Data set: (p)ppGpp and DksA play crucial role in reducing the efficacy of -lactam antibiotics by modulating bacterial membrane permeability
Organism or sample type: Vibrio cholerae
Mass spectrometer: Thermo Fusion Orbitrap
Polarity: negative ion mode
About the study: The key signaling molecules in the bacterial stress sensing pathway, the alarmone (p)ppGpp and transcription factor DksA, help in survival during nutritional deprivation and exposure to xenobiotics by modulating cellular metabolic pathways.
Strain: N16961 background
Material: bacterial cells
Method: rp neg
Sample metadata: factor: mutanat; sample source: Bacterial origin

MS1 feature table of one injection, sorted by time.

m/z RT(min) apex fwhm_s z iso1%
155.8969 0.05 2.7e4 10 - -
196.8849 0.05 2.4e4 13 - -
205.9233 0.05 2.3e4 11 - -
206.9218 0.05 1.3e4 22 - -
296.9133 0.05 1.2e4 24 - -
168.8870 0.08 2.0e4 18 - -
164.8360 0.14 1.3e4 28 - -
471.8368 0.14 5.1e3 18 - -
90.7730 0.14 4.9e3 28 - -
91.2344 0.14 4.8e3 14 - -
608.8089 0.14 4.1e3 11 - -
303.8963 0.17 6.9e3 23 - -
557.8112 0.17 5.3e3 16 - -
595.6637 0.17 4.2e3 16 - -
260.9201 0.17 3.4e3 11 - -
201.1132 0.17 3.4e3 7 - -
76.0119 0.20 5.7e3 21 - -
100.0038 0.20 4.2e3 27 - -
464.8017 0.20 3.1e3 11 - -
337.8626 0.23 7.8e3 21 - -
410.8649 0.23 3.2e3 11 - -
307.8670 0.23 3.2e3 11 - -
103.0035 0.26 5.7e3 27 - -
91.2349 0.26 5.5e3 18 - -
177.0404 0.26 3.9e3 11 - -
88.0119 0.26 3.3e3 19 - -
90.9523 0.26 2.7e3 14 - -
105.0191 0.29 1.9e4 28 - -
149.0243 0.29 4.9e3 14 - -
193.9267 0.29 4.5e3 16 - -
476.8300 0.29 4.4e3 16 - -
271.9243 0.29 4.3e3 14 - -
312.8597 0.29 4.3e3 9 - -
157.9311 0.29 3.7e3 25 - -
249.9424 0.29 3.7e3 19 - -
366.8574 0.29 3.4e3 11 - -
123.0198 0.29 3.2e3 12 - -
230.7664 0.32 5.1e3 12 - -
542.8216 0.32 4.4e3 19 - -
163.8820 0.32 4.2e3 19 - -
98.9066 0.32 4.0e3 9 - -
420.2506 0.32 3.8e3 11 - -
288.9146 0.32 3.3e3 14 - -
426.0223 0.32 3.1e3 11 - -
161.8850 0.35 8.6e3 16 - -
234.7616 0.35 5.4e3 12 - -
392.8338 0.35 3.9e3 11 - -
237.8977 0.35 3.8e3 12 - -
159.8867 0.38 2.5e4 19 - -
443.8312 0.38 9.7e3 18 - -
138.8600 0.38 6.6e3 27 - -
232.7640 0.38 6.3e3 12 - -
108.9354 0.38 5.6e3 14 - -
161.8939 0.38 4.7e3 16 - -
172.9578 0.38 3.8e3 18 - -
297.9248 0.38 3.3e3 9 - -
147.9628 0.41 5.7e3 25 - -
152.9253 0.41 5.6e3 19 - -
274.8590 0.41 5.6e3 16 - -
196.9437 0.41 4.9e3 23 - -
117.9357 0.41 4.6e3 11 - -
351.8673 0.41 4.5e3 14 - -
167.9245 0.41 3.8e3 19 - -
294.8307 0.41 3.3e3 11 - -
617.2261 0.41 3.1e3 21 - -
114.9339 0.44 3.1e4 9 - -
209.9191 0.44 2.7e4 19 - -
309.8565 0.44 2.4e4 12 - -
182.9193 0.44 1.7e4 18 - -
216.8804 0.44 1.5e4 11 - -
148.9389 0.44 1.5e4 11 - -
320.8645 0.44 1.1e4 16 - -
275.9187 0.44 1.0e4 12 - -
143.9353 0.44 9.6e3 12 - -
165.9291 0.44 8.3e3 18 - -
295.9054 0.44 8.2e3 11 - -
182.9000 0.44 7.8e3 18 - -
247.8926 0.44 6.8e3 7 - -
377.8440 0.44 6.6e3 11 - -
523.7742 0.44 6.0e3 12 - -
340.8598 0.44 5.9e3 11 - -
323.8727 0.44 5.6e3 14 - -
342.8551 0.44 4.8e3 11 - -
73.0293 0.44 4.5e3 23 - -
214.8926 0.44 4.0e3 11 - -
126.8904 0.44 4.0e3 23 - -
199.8900 0.44 3.5e3 9 - -
142.9750 0.44 2.8e3 14 - -
233.9308 0.46 3.3e4 18 - -
348.8593 0.46 2.1e4 18 - -
335.8912 0.46 2.0e4 12 - -
163.9413 0.46 1.9e4 14 - -
224.9214 0.46 1.7e4 12 - -
221.9469 0.46 1.5e4 14 - -
257.8193 0.46 1.4e4 7 - -
416.8468 0.46 1.3e4 14 - -
353.8961 0.46 1.3e4 12 - -
307.8907 0.46 1.2e4 12 - -
311.8520 0.46 1.2e4 11 - -
257.8567 0.46 1.1e4 11 - -
